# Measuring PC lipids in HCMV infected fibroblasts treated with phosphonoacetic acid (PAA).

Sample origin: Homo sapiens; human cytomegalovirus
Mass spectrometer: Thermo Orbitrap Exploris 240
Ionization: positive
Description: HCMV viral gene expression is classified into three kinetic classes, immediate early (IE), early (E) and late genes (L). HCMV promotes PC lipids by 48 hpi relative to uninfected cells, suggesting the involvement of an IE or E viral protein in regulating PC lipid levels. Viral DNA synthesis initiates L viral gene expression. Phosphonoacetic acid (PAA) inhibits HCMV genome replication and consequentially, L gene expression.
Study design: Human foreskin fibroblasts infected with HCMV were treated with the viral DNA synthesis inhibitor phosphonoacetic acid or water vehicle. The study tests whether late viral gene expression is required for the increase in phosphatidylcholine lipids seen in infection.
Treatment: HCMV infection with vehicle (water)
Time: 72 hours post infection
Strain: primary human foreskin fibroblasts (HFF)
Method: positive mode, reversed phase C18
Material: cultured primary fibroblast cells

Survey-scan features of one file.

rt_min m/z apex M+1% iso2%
8.69 672.629 3.0e5 - -
8.69 732.649 2.8e5 40 -
8.69 684.649 2.3e5 57 -
8.69 848.653 2.3e5 - -
8.69 565.519 1.7e5 - -
8.69 600.556 1.7e5 - -
8.69 644.562 1.5e5 - -
8.69 605.512 1.5e5 - -
8.69 341.305 1.2e5 - -
8.69 656.618 8.6e4 - -
8.69 361.274 8.2e4 - -
8.69 773.749 8.1e4 - -
8.69 531.462 7.5e4 - -
8.71 784.621 8.8e5 56 20
8.71 806.603 3.3e5 54 -
8.71 683.501 2.2e5 - -
8.71 971.641 1.6e5 - -
8.71 828.584 1.5e5 - -
8.71 916.679 1.4e5 - -
8.71 1000.620 1.3e5 - -
8.71 834.524 1.2e5 - -
8.71 338.284 1.0e5 - -
8.71 611.184 1.0e5 - -
8.71 687.202 9.5e4 - -
8.71 201.204 9.2e4 - -
8.71 774.754 7.0e4 - -
8.72 892.679 3.9e5 68 -
8.72 836.669 1.6e5 - -
8.72 640.297 7.8e4 - -
8.72 708.494 7.3e4 - -
8.74 548.504 3.7e5 51 -
8.74 1002.781 2.0e5 - -
8.74 590.551 1.7e5 - -
8.74 624.236 1.2e5 - -
8.74 673.633 1.1e5 - -
8.74 880.676 1.0e5 - -
8.74 818.589 7.9e4 - -
8.76 710.666 1.1e5 - -
8.76 734.666 7.4e4 - -
8.77 868.679 7.1e5 67 -
8.77 836.696 6.3e5 - -
8.77 826.668 6.0e5 - -
8.77 814.714 5.5e5 - -
8.77 851.671 2.4e5 - -
8.77 824.614 2.2e5 73 -
8.77 896.637 2.1e5 47 -
8.77 626.572 1.9e5 - -
8.77 905.669 1.3e5 - -
8.77 989.632 1.3e5 - -
8.77 549.241 1.1e5 - -
8.77 916.836 9.8e4 - -
8.77 439.462 8.1e4 - -
8.79 973.656 7.4e5 62 18
8.79 874.653 3.6e5 - -
8.79 660.631 3.2e5 52 -
8.79 706.612 1.7e5 60 -
8.79 761.749 1.1e5 - -
8.79 1058.635 1.1e5 - -
8.79 546.452 1.0e5 - -
8.79 813.544 9.9e4 - -
8.79 444.404 9.1e4 - -
8.79 814.559 8.2e4 - -
8.79 846.594 7.9e4 - -
8.80 802.632 8.5e5 53 18
8.80 900.669 1.5e5 - -
8.80 1075.714 1.2e5 - -
8.80 967.639 1.1e5 - -
8.80 779.556 1.1e5 - -
8.80 567.573 9.1e4 - -
8.80 550.410 8.5e4 - -
8.80 765.608 8.0e4 - -
8.80 919.620 7.3e4 - -
8.80 712.486 7.2e4 - -
8.82 721.595 7.2e5 48 -
8.82 716.640 5.9e5 37 -
8.82 800.734 4.4e5 44 -
8.82 758.687 3.6e5 - -
8.82 834.637 2.7e5 - -
8.82 1109.632 2.7e5 70 -
8.82 786.718 2.5e5 - -
8.82 772.702 2.5e5 - -
8.82 838.184 1.8e5 - -
8.82 681.603 1.6e5 - -
8.82 918.695 1.5e5 - -
8.82 737.570 1.3e5 - -
8.82 682.609 1.3e5 - -
8.82 312.326 8.9e4 - -
8.82 957.631 8.7e4 - -
8.82 226.199 8.4e4 - -
8.84 695.702 7.6e5 48 -
8.84 681.686 5.8e5 58 -
8.84 666.651 3.2e5 - -
8.84 1034.871 3.2e5 67 -
8.84 660.569 2.6e5 - -
8.84 922.658 2.6e5 60 -
8.84 737.713 1.4e5 - -
8.84 1245.607 1.1e5 - -
8.84 536.165 7.9e4 - -
8.84 324.247 7.8e4 - -
8.85 848.695 6.6e5 55 -
8.85 826.713 6.0e5 63 -
8.85 850.630 3.9e5 54 -
8.85 810.637 2.7e5 50 -
8.85 875.656 2.4e5 - -
8.85 642.566 2.3e5 39 -
8.85 999.673 1.6e5 - -
8.85 277.180 1.3e5 - -
8.85 570.457 8.0e4 - -
8.87 863.697 4.2e5 47 -
8.87 526.431 7.9e4 - -
8.88 763.728 4.9e5 48 -
8.88 827.671 3.2e5 - -
8.88 555.534 2.6e5 - -
8.88 856.678 1.9e5 - -
8.88 840.697 1.3e5 - -
8.88 682.487 1.1e5 - -
8.88 919.698 1.1e5 - -
8.88 217.107 1.0e5 - -
8.88 612.182 8.4e4 - -
8.88 520.436 8.3e4 - -
8.90 1296.250 4.7e5 102 -
8.90 806.585 2.7e5 - -
8.90 612.608 2.3e5 - -
8.90 906.259 2.1e5 - -
8.90 306.290 1.4e5 - -
8.90 684.613 1.3e5 - -
8.90 726.660 1.3e5 - -
8.90 844.725 1.2e5 - -
8.90 512.414 9.8e4 - -
8.90 762.528 7.7e4 - -
8.90 206.190 7.6e4 - -
8.92 341.305 8.6e5 20 -
8.92 597.545 4.3e5 - -
8.92 532.436 1.9e5 - -
8.92 712.645 1.7e5 74 -
8.92 430.389 1.6e5 - -
8.92 447.347 1.5e5 - -
8.92 493.423 1.2e5 - -
8.92 225.209 8.0e4 - -
8.93 313.274 8.4e5 16 -
8.93 755.502 4.4e5 - -
8.93 507.387 2.4e5 - -
8.93 677.486 1.2e5 - -
8.93 857.681 1.0e5 - -
8.93 901.672 8.8e4 - -
8.95 852.647 3.6e5 76 -
8.95 520.400 1.4e5 - -
8.95 489.313 1.3e5 - -
8.95 201.204 1.2e5 - -
8.95 628.551 1.2e5 - -
8.95 654.639 1.0e5 - -
8.96 895.698 2.4e5 - -
8.96 603.532 2.3e5 - -
8.96 776.651 1.9e5 - -
8.96 640.624 1.4e5 - -
8.96 862.649 1.3e5 - -
8.96 768.553 1.2e5 - -
8.96 668.619 7.5e4 - -
8.98 802.668 5.3e5 61 -
8.98 669.542 5.3e5 42 -
8.98 748.681 5.1e5 46 -
8.98 706.634 4.7e5 45 -
8.98 606.618 2.9e5 - -
8.98 720.650 2.5e5 69 -
8.98 805.550 2.0e5 - -
8.98 878.664 1.9e5 41 -
8.98 682.671 1.0e5 - -
9.00 696.650 6.7e5 59 -
9.00 624.627 6.4e5 - -
9.00 661.517 3.1e5 45 -
9.00 734.666 2.3e5 - -
9.00 339.289 2.0e5 - -
9.00 748.737 2.0e5 - -
9.00 1035.821 1.5e5 - -
9.00 819.721 9.1e4 - -
9.01 710.665 6.5e5 44 -
9.01 775.765 6.1e5 44 -
9.01 656.636 4.9e5 50 -
9.01 696.626 4.7e5 34 -
9.01 761.750 3.6e5 50 -
9.01 829.715 3.1e5 51 -
9.01 668.654 3.1e5 - -
9.01 747.734 1.5e5 - -
9.01 725.747 1.2e5 - -
9.01 240.232 9.1e4 - -
9.01 718.538 8.7e4 - -
9.01 638.609 7.1e4 - -
9.01 702.864 6.9e4 - -
9.03 605.550 4.5e5 42 -
9.03 894.694 3.8e5 - -
9.03 733.718 1.8e5 - -
9.03 774.696 1.1e5 - -
9.03 695.558 9.3e4 - -
9.03 811.604 8.8e4 - -
9.04 632.634 6.9e5 48 -
9.04 786.637 3.9e5 55 -
9.04 690.603 2.3e5 51 -
9.04 733.754 2.2e5 73 -
9.04 719.738 2.1e5 - -
9.04 808.619 1.8e5 - -
9.04 773.275 1.3e5 - -
9.04 876.685 9.3e4 - -
9.06 618.618 8.3e5 53 -
9.06 737.749 8.0e5 56 17
9.06 658.610 5.9e5 - -
9.06 941.849 3.8e5 55 -
9.06 852.683 3.6e5 54 -
9.06 709.718 3.3e5 63 -
9.06 672.627 3.1e5 47 -
9.06 724.737 2.4e5 - -
9.06 878.687 2.3e5 - -
9.06 913.818 2.1e5 59 -
9.06 752.768 2.0e5 - -
9.06 927.834 1.9e5 - -
9.06 695.701 1.7e5 - -
9.06 772.274 1.3e5 - -
9.06 834.523 1.1e5 70 -
9.06 629.550 8.1e4 - -
9.06 546.452 7.6e4 - -
9.08 844.679 6.1e5 - -
9.08 899.802 2.8e5 80 -
9.08 822.718 2.3e5 44 -
9.08 646.577 9.4e4 - -
9.09 362.926 1.5e5 - -
9.09 251.164 8.3e4 - -
9.11 644.634 4.0e5 44 -
9.11 763.765 3.5e5 56 -
9.11 812.653 3.2e5 53 -
9.11 736.681 1.2e5 - -
9.11 708.628 1.1e5 - -
9.12 666.603 5.0e5 54 -
9.12 828.683 3.9e5 47 -
9.12 845.682 3.5e5 33 -
9.12 671.558 2.9e5 44 -
9.12 750.698 2.8e5 39 -
9.12 684.627 2.7e5 44 -
9.12 708.650 2.2e5 63 -
9.12 722.666 1.6e5 - -
9.12 723.669 1.3e5 - -
9.12 834.634 1.2e5 - -
9.12 422.327 8.5e4 - -
9.12 792.567 7.5e4 - -
9.14 621.629 1.2e5 - -
9.14 687.533 1.1e5 - -
9.14 225.209 7.8e4 - -
9.14 836.651 7.5e4 - -
9.14 236.172 7.0e4 - -
9.16 593.550 5.6e5 47 -
9.16 712.681 4.1e5 40 -
9.16 670.634 3.9e5 43 -
9.16 633.543 3.7e5 37 -
9.16 628.587 3.3e5 43 -
9.16 685.654 1.2e5 - -
9.16 550.410 9.4e4 - -
9.16 762.218 7.5e4 - -
9.17 656.618 7.9e4 - -
9.17 520.435 7.7e4 - -
9.17 686.439 7.7e4 - -
9.19 625.644 1.7e5 - -
9.19 649.592 1.6e5 - -
9.19 944.710 8.3e4 - -
9.21 878.699 2.6e5 - -
9.21 1030.804 1.0e5 - -
9.21 821.190 8.0e4 - -
9.21 873.704 7.3e4 - -
9.22 852.645 5.1e5 64 -
9.22 874.624 1.7e5 - -
9.22 549.241 1.1e5 - -
9.22 446.888 1.0e5 - -
9.24 813.545 9.9e4 - -
9.24 1010.601 8.9e4 - -
9.24 424.897 8.1e4 - -
9.24 855.667 7.8e4 - -
9.25 624.236 1.3e5 - -
9.25 640.298 1.1e5 - -
9.25 226.159 6.9e4 - -
9.27 856.679 6.1e5 53 -
9.27 896.710 5.1e5 - -
9.27 920.710 3.6e5 50 -
9.27 783.571 1.1e5 - -
9.27 726.502 1.0e5 - -
9.27 518.384 9.9e4 - -
9.27 701.410 9.4e4 - -
9.29 688.600 8.5e5 41 14
9.29 1322.264 7.4e5 87 -
9.29 765.744 4.6e5 56 -
9.29 822.673 2.7e5 - -
9.29 808.602 2.2e5 - -
9.29 879.703 1.9e5 - -
9.29 878.662 1.6e5 - -
9.29 566.888 1.5e5 - -
9.29 614.623 1.4e5 - -
9.29 453.367 1.2e5 - -
9.29 239.225 9.6e4 - -
9.29 238.167 9.0e4 - -
9.29 664.660 8.4e4 - -
9.30 1056.820 1.2e5 81 -
9.30 865.714 8.3e4 - -
9.32 854.699 1.8e5 - -
9.32 661.617 7.8e4 - -
9.33 763.765 6.1e5 53 -
9.33 843.731 4.3e5 53 -
9.33 735.734 4.1e5 51 -
9.33 699.646 3.7e5 - -
9.33 749.749 3.5e5 - -
9.33 897.713 2.6e5 - -
9.35 823.677 1.5e5 - -
9.35 714.617 1.5e5 - -
9.35 946.726 1.0e5 - -
9.35 221.117 9.1e4 - -
9.37 283.263 1.6e5 - -
9.37 372.319 1.3e5 - -
9.37 425.446 9.8e4 - -
9.38 740.676 4.6e5 50 -
9.38 732.534 4.2e5 - -
9.38 656.619 3.8e5 - -
9.38 724.680 2.5e5 62 -
9.38 715.546 2.2e5 - -
9.38 820.521 2.0e5 - -
9.38 279.093 1.9e5 - -
9.38 230.211 1.8e5 - -
9.38 884.710 1.7e5 68 -
9.38 596.608 1.5e5 - -
9.38 248.025 1.4e5 - -
9.38 670.597 1.2e5 - -
9.38 835.240 1.2e5 - -
9.38 226.199 1.0e5 - -
9.38 306.291 1.0e5 - -
9.38 612.183 9.9e4 - -
9.38 546.452 9.7e4 - -
9.38 687.202 9.2e4 - -
9.40 1032.880 4.6e5 67 -
9.40 705.517 3.9e5 - -
9.40 919.506 2.2e5 - -
9.40 444.404 1.5e5 - -
9.40 295.190 8.7e4 - -
9.41 855.703 1.1e5 - -
9.41 468.390 9.2e4 - -
9.43 610.184 2.1e5 - -
9.43 707.491 9.9e4 - -
9.45 634.649 7.8e5 38 -
9.45 735.770 3.1e5 - -
9.45 721.754 2.2e5 - -
9.45 753.780 1.8e5 - -
9.45 710.665 9.5e4 - -
9.48 367.336 3.1e5 28 -
9.48 689.585 1.4e5 66 -
9.48 684.628 1.2e5 - -
9.48 685.633 9.9e4 - -
9.48 515.891 9.0e4 - -
9.48 610.624 7.3e4 - -
9.49 678.676 1.9e5 58 -
9.49 660.666 1.5e5 - -
9.49 560.871 8.5e4 - -
9.49 846.622 7.5e4 - -
9.49 812.616 7.3e4 - -
9.51 664.660 5.3e5 51 -
9.51 765.781 2.1e5 56 -
9.51 385.347 1.4e5 - -
9.51 804.684 1.4e5 - -
9.51 737.750 8.8e4 - -
9.51 723.733 7.2e4 - -
9.53 646.650 2.6e5 - -
9.53 880.715 1.7e5 - -
9.53 686.640 1.4e5 - -
9.53 840.684 7.9e4 - -
9.53 762.219 7.0e4 - -
9.54 922.726 2.7e5 - -
9.54 694.635 1.5e5 51 -
9.54 907.260 8.8e4 - -
9.54 695.722 7.3e4 - -
9.54 517.447 7.3e4 - -
9.54 1075.713 7.3e4 - -
9.56 520.436 8.9e4 - -
9.56 778.729 7.4e4 - -
9.57 872.710 7.7e5 56 20
9.57 726.502 9.9e4 - -
9.57 394.347 8.6e4 - -
9.59 660.614 1.9e5 - -
9.59 923.729 1.7e5 - -
9.59 424.897 8.1e4 - -
9.59 467.493 7.7e4 - -
9.59 355.070 7.1e4 - -
9.61 830.699 3.1e5 60 23
9.61 856.715 2.1e5 63 -
9.61 782.567 1.1e5 - -
9.61 895.696 9.2e4 - -
9.61 814.632 8.9e4 - -
9.61 236.173 8.3e4 - -
9.62 647.459 3.9e5 46 -
9.62 881.719 1.2e5 - -
9.62 753.568 1.0e5 - -
9.62 656.618 1.0e5 - -
9.62 740.713 8.5e4 - -
9.62 834.524 7.0e4 - -
9.65 858.694 3.7e5 46 -
9.65 880.677 1.0e5 83 -
9.65 762.219 9.3e4 - -
9.65 591.436 8.7e4 - -
9.65 510.052 6.9e4 - -
